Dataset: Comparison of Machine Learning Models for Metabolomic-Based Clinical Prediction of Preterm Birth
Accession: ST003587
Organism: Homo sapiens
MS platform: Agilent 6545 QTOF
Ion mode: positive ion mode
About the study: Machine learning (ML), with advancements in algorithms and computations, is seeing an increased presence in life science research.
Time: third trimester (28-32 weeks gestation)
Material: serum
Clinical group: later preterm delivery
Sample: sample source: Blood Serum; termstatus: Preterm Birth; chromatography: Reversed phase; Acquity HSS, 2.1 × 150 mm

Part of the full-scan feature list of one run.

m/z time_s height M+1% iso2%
303.166 266 1.2e3 - -
516.757 266 2.4e3 49 -
663.381 266 1.3e3 - -
263.116 266 1.1e3 36 -
252.066 266 7.6e2 - -
171.099 266 1.3e3 - -
746.418 266 1.2e3 63 -
394.167 266 8.3e2 - -
347.159 267 2.7e3 21 -
475.290 267 1.5e3 - -
258.130 267 1.3e3 - -
893.515 267 8.7e2 - -
989.566 267 4.3e3 46 -
242.149 267 1.1e3 - -
486.280 267 1.0e3 39 -
874.502 268 3.8e3 46 -
476.301 268 9.8e2 - -
475.791 268 8.1e2 - -
281.135 268 7.5e2 - -
209.114 268 2.0e3 - -
257.099 268 1.9e3 - -
251.088 268 1.8e3 - -
848.487 268 2.0e3 48 -
207.098 268 1.9e3 - -
892.512 268 1.8e3 - -
552.806 268 1.6e3 85 -
212.118 268 1.5e3 - -
285.129 268 1.5e3 - -
155.106 268 8.3e2 - -
666.380 268 7.4e2 - -
254.174 269 1.6e3 - -
267.120 269 2.6e3 18 -
331.171 269 1.0e3 - -
185.128 269 1.8e3 - -
240.179 269 1.6e3 - -
126.091 269 1.0e3 - -
774.448 269 7.9e2 - -
179.067 270 2.2e3 - -
153.090 270 7.2e2 - -
120.080 270 9.8e2 - -
175.075 270 2.5e3 - -
344.193 270 1.3e3 - -
530.824 271 1.3e3 - -
494.274 271 8.4e2 - -
194.115 271 7.5e2 - -
927.528 271 8.0e2 58 -
542.314 271 7.9e2 54 -
505.271 271 7.5e2 56 -
566.329 271 4.7e3 - -
985.570 271 2.4e3 - -
511.287 271 1.4e3 - -
197.115 272 2.8e3 13 -
561.811 272 1.5e3 - -
959.554 272 1.3e3 55 -
191.028 272 1.1e3 - -
541.814 272 1.0e3 - -
289.158 272 8.9e2 - -
560.807 272 8.2e2 66 -
608.340 272 2.2e3 56 -
568.789 272 9.0e2 - -
857.486 272 8.5e2 77 35
495.240 272 8.1e2 - -
565.282 272 8.0e2 - -
129.091 273 1.7e3 - -
166.086 273 1.0e3 - -
562.312 273 9.1e2 - -
124.990 273 7.5e2 - -
294.690 273 1.7e3 39 -
617.345 273 1.5e3 29 -
731.408 273 8.9e2 51 -
210.109 274 4.1e3 - -
269.099 274 2.8e3 - -
253.140 274 1.8e3 20 -
248.125 274 1.6e3 - -
567.329 274 1.4e3 - -
531.325 274 8.9e2 - -
588.373 274 4.1e3 25 -
386.203 274 3.9e3 22 -
616.341 274 8.1e2 - -
163.549 274 7.2e2 - -
663.874 274 1.2e3 93 -
672.878 274 1.1e3 76 -
224.127 274 1.1e3 - -
111.080 274 1.1e3 - -
617.846 274 9.5e2 - -
170.117 274 7.6e2 - -
842.475 274 7.1e2 - -
218.175 275 5.4e3 12 -
986.572 275 1.4e3 - -
313.664 275 1.2e3 35 -
211.094 275 5.8e3 11 -
586.357 275 1.1e3 - -
421.203 275 9.5e2 - -
323.122 275 7.8e2 - -
929.545 275 5.0e3 - -
257.135 275 4.2e3 13 -
358.208 275 1.7e3 - -
324.143 275 1.5e3 - -
283.163 276 1.4e3 - -
255.120 276 4.9e3 - -
347.166 276 2.9e3 18 -
260.154 276 1.7e3 - -
199.131 276 1.4e3 - -
481.275 276 8.5e2 - -
402.235 276 2.1e3 23 -
237.160 276 7.7e2 - -
586.858 276 7.5e2 - -
337.211 277 1.4e3 - -
104.043 277 4.6e3 - -
58.065 277 4.4e3 - -
251.146 277 1.9e3 21 -
210.097 277 1.7e3 31 -
245.086 277 9.7e2 - -
83.530 277 8.6e2 - -
106.991 277 8.2e2 - -
209.078 278 4.6e3 - -
193.077 278 1.9e3 - -
287.151 278 1.6e3 34 -
311.079 278 1.4e3 - -
118.051 278 1.3e3 - -
265.103 278 1.3e3 - -
143.060 278 1.2e3 - -
145.101 278 9.4e2 - -
393.181 278 9.3e2 - -
452.253 278 8.3e2 - -
393.196 278 8.1e2 - -
124.036 278 1.8e3 - -
138.062 278 1.4e3 - -
641.891 278 9.1e2 77 -
451.250 279 5.0e3 - -
135.080 279 1.2e3 - -
252.159 279 1.1e3 - -
139.075 279 1.6e3 - -
469.277 279 1.0e3 39 -
221.078 279 8.2e2 - -
234.122 279 1.6e3 - -
192.101 279 1.5e3 - -
622.355 279 8.8e2 - -
930.547 280 2.4e3 31 -
223.143 280 7.2e2 - -
195.099 280 3.8e3 - -
205.044 280 1.2e3 - -
307.099 280 1.0e3 - -
183.062 281 3.1e3 - -
233.114 281 3.0e3 - -
137.096 281 8.0e2 - -
400.218 281 7.1e2 - -
279.119 281 1.0e3 - -
144.549 281 2.3e3 - -
734.421 281 7.7e2 - -
719.408 282 1.9e3 45 -
350.224 282 1.4e3 52 -
261.156 282 9.4e2 - -
750.425 282 8.3e2 - -
283.151 282 3.0e3 15 -
471.736 282 2.2e3 57 -
699.440 282 1.3e3 38 -
728.914 282 1.2e3 52 -
289.101 282 1.0e3 - -
782.945 282 9.0e2 - -
285.064 282 8.2e2 - -
163.549 282 3.3e3 20 -
257.135 282 2.9e3 12 -
143.036 282 2.2e3 - -
169.086 282 1.8e3 - -
587.336 282 8.8e2 - -
283.007 282 8.8e2 - -
775.945 282 7.4e2 - -
397.159 283 6.0e3 13 27
386.204 283 4.3e3 21 -
250.143 283 1.9e3 - -
143.117 283 1.8e3 - -
211.131 283 1.3e3 - -
784.448 283 1.2e3 - -
291.080 283 1.2e3 - -
285.005 283 8.7e2 - -
671.876 283 7.2e2 76 -
569.313 283 4.9e3 23 -
335.135 283 1.9e3 22 -
223.110 283 1.6e3 - -
728.413 283 1.6e3 41 -
719.909 283 1.2e3 72 -
103.054 283 9.5e2 - -
283.114 283 1.0e3 - -
727.410 283 9.7e2 - -
452.736 283 8.4e2 65 -
783.947 284 1.5e3 - -
265.120 284 1.9e3 - -
774.942 284 1.3e3 123 -
219.098 284 1.2e3 - -
861.493 284 9.0e2 - -
225.127 284 8.3e2 - -
805.960 284 7.8e2 109 -
726.414 284 7.7e2 - -
733.423 284 8.1e2 - -
216.099 284 8.0e2 - -
783.443 285 9.0e2 - -
160.075 285 7.5e2 - -
383.130 285 3.2e3 15 -
597.766 285 1.5e3 61 -
